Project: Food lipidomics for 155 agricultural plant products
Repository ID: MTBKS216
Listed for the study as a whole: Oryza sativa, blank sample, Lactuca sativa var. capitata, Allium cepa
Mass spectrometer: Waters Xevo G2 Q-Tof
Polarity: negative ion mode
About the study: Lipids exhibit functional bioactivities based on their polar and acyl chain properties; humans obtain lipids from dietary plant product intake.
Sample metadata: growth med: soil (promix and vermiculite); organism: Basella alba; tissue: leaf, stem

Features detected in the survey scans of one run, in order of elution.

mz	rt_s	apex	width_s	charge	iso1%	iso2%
123.056	828	2.4e2	4	-	-	-
322.718	828	2.8e2	1	-	-	-
199.806	828	2.9e2	3	-	-	-
100.933	828	2.3e2	3	-	-	-
134.869	828	5.4e2	2	-	-	-
180.922	828	4.6e2	2	-	-	-
141.868	828	3.5e2	1	-	-	-
148.051	828	2.4e2	1	-	-	-
320.714	829	2.9e2	4	-	-	-
187.867	829	2.3e2	3	-	-	-
168.887	829	2.2e2	4	-	-	-
144.876	829	2.3e2	3	-	-	-
255.824	829	3.5e2	1	-	-	-
116.026	829	3.0e2	2	-	-	-
142.880	829	3.0e2	1	-	-	-
187.860	830	2.8e2	3	-	-	-
257.821	830	2.5e2	4	-	-	-
195.811	830	6.0e2	3	-	-	-
169.832	831	2.1e2	1	-	-	-
243.904	831	2.5e2	2	-	-	-
137.008	831	2.1e2	5	-	-	-
125.871	832	5.9e2	2	-	-	-
187.862	832	4.4e2	2	-	-	-
178.977	832	2.7e2	2	-	-	-
221.843	832	4.5e2	3	-	-	-
132.867	832	4.1e2	4	-	-	-
160.841	832	6.1e2	3	-	-	-
199.806	832	2.6e2	1	-	-	-
134.866	833	6.4e2	2	-	-	-
176.846	833	6.6e2	3	-	-	-
182.921	834	2.6e2	3	-	-	-
219.842	834	6.0e2	2	-	-	-
134.988	834	2.3e2	1	-	-	-
148.053	834	2.2e2	3	-	-	-
106.040	834	2.8e2	2	-	-	-
297.865	834	2.8e2	2	-	-	-
322.714	834	4.1e2	4	-	-	-
189.862	835	5.4e2	1	-	-	-
178.980	835	2.3e2	3	-	-	-
180.841	836	7.6e2	2	-	-	-
243.899	836	3.0e2	4	-	-	-
320.724	836	2.8e2	2	-	-	-
106.041	836	2.5e2	2	-	-	-
142.882	837	3.2e2	2	-	-	-
195.813	837	4.6e2	3	-	-	-
257.818	837	2.8e2	2	-	-	-
214.878	838	2.2e2	2	-	-	-
180.923	838	4.2e2	3	-	-	-
137.010	838	2.8e2	3	-	-	-
107.024	838	4.4e2	1	-	-	-
160.842	839	3.6e2	3	-	-	-
134.867	839	4.1e2	2	-	-	-
255.822	839	3.2e2	2	-	-	-
199.802	839	2.6e2	3	-	-	-
243.906	840	3.8e2	4	-	-	-
341.049	840	2.6e2	2	-	-	-
141.870	840	2.4e2	2	-	-	-
221.847	840	3.6e2	2	-	-	-
210.950	840	3.5e2	4	-	-	-
187.861	841	3.2e2	5	-	-	-
320.719	841	3.5e2	3	-	-	-
341.057	841	3.4e2	2	-	-	-
134.861	842	3.0e2	1	-	-	-
124.055	842	2.4e2	3	-	-	-
132.866	843	3.6e2	2	-	-	-
669.448	843	2.3e2	2	-	-	-
243.897	843	3.0e2	2	-	-	-
137.009	843	3.0e2	2	-	-	-
109.040	843	5.6e2	6	-	-	-
160.842	844	3.6e2	4	-	-	-
125.871	844	2.2e2	2	-	-	-
162.839	844	4.5e2	5	-	-	-
144.879	844	3.2e2	3	-	-	-
221.843	845	4.6e2	6	-	-	-
320.712	845	4.1e2	2	-	-	-
210.954	845	3.9e2	1	-	-	-
132.869	845	3.0e2	2	-	-	-
160.842	845	3.8e2	2	-	-	-
180.842	846	5.3e2	3	-	-	-
187.863	846	4.0e2	2	-	-	-
199.805	846	2.8e2	5	-	-	-
257.818	846	3.0e2	3	-	-	-
255.822	846	2.8e2	2	-	-	-
221.845	847	4.5e2	3	-	-	-
243.901	847	2.6e2	6	-	-	-
106.040	847	3.2e2	3	-	-	-
322.717	847	2.7e2	3	-	-	-
121.043	847	2.1e2	1	-	-	-
303.944	848	2.2e2	1	-	-	-
178.979	848	3.4e2	2	-	-	-
168.886	848	2.4e2	2	-	-	-
261.898	848	2.5e2	2	-	-	-
123.053	848	2.4e2	2	-	-	-
187.860	849	2.8e2	3	-	-	-
137.011	849	2.6e2	2	-	-	-
210.950	849	4.5e2	4	-	-	-
160.840	849	2.8e2	2	-	-	-
182.835	849	2.2e2	1	-	-	-
195.812	850	5.8e2	4	-	-	-
187.865	850	3.6e2	3	-	-	-
324.716	851	3.4e2	1	-	-	-
255.830	851	2.2e2	2	-	-	-
107.026	851	2.9e2	5	-	-	-
134.866	851	2.5e2	1	-	-	-
206.971	851	3.6e2	3	-	-	-
245.893	851	3.6e2	1	-	-	-
136.053	851	2.7e2	1	-	-	-
322.717	852	3.6e2	4	-	-	-
320.719	852	4.3e2	3	-	-	-
100.934	852	2.3e2	3	-	-	-
219.846	853	6.3e2	8	-	-	-
144.879	853	2.9e2	2	-	-	-
182.921	853	2.3e2	2	-	-	-
106.044	853	2.6e2	2	-	-	-
324.714	853	2.4e2	4	-	-	-
134.865	854	3.0e2	3	-	-	-
123.054	854	2.2e2	1	-	-	-
187.860	854	4.0e2	2	-	-	-
168.883	854	4.2e2	2	-	-	-
137.007	855	2.9e2	1	-	-	-
263.892	855	3.2e2	4	-	-	-
189.860	856	3.7e2	2	-	-	-
132.866	856	3.1e2	3	-	-	-
210.950	856	2.8e2	3	-	-	-
119.024	856	4.3e2	2	-	-	-
223.839	856	2.2e2	2	-	-	-
255.825	856	4.3e2	1	-	-	-
100.933	856	3.1e2	3	-	-	-
160.844	856	3.3e2	2	-	-	-
137.011	856	3.1e2	3	-	-	-
322.713	856	2.8e2	3	-	-	-
142.887	856	2.1e2	2	-	-	-
158.973	857	2.4e2	1	-	-	-
144.884	857	2.7e2	2	-	-	-
221.843	858	5.5e2	7	-	-	-
100.938	858	2.1e2	2	-	-	-
243.893	858	7.3e2	2	-	-	-
158.976	858	2.3e2	1	-	-	-
168.886	859	4.9e2	2	-	-	-
255.824	859	3.6e2	4	-	-	-
106.040	859	2.5e2	5	-	-	-
199.803	859	3.0e2	1	-	-	-
257.820	860	4.5e2	4	-	-	-
195.811	860	5.4e2	6	-	-	-
187.861	860	3.0e2	4	-	-	-
148.051	860	2.6e2	2	-	-	-
219.841	861	7.5e2	1	-	-	-
107.026	861	2.1e2	2	-	-	-
206.969	861	2.2e2	2	-	-	-
132.867	861	2.1e2	2	-	-	-
162.839	861	3.2e2	2	-	-	-
189.857	861	3.1e2	2	-	-	-
137.007	861	3.0e2	3	-	-	-
322.719	861	2.5e2	2	-	-	-
134.867	862	2.6e2	2	-	-	-
180.838	862	7.1e2	9	-	-	-
144.883	862	3.5e2	2	-	-	-
109.043	863	7.2e2	2	-	-	-
322.712	863	4.0e2	2	-	-	-
320.721	863	3.5e2	2	-	-	-
134.035	863	2.6e2	4	-	-	-
107.023	863	2.1e2	4	-	-	-
125.871	864	2.6e2	4	-	-	-
168.890	864	4.0e2	2	-	-	-
255.820	864	4.3e2	3	-	-	-
255.825	864	3.4e2	5	-	-	-
341.050	864	2.3e2	2	-	-	-
137.009	864	2.1e2	4	-	-	-
106.043	865	4.4e2	1	-	-	-
210.951	865	3.9e2	4	-	-	-
261.891	865	2.1e2	3	-	-	-
197.808	866	6.0e2	9	-	-	-
132.862	866	3.0e2	2	-	-	-
145.053	866	2.1e2	3	-	-	-
134.039	866	2.6e2	2	-	-	-
106.043	867	2.9e2	2	-	-	-
257.820	868	3.4e2	2	-	-	-
197.810	868	6.8e2	1	-	-	-
132.866	869	2.5e2	4	-	-	-
100.933	869	3.8e2	2	-	-	-
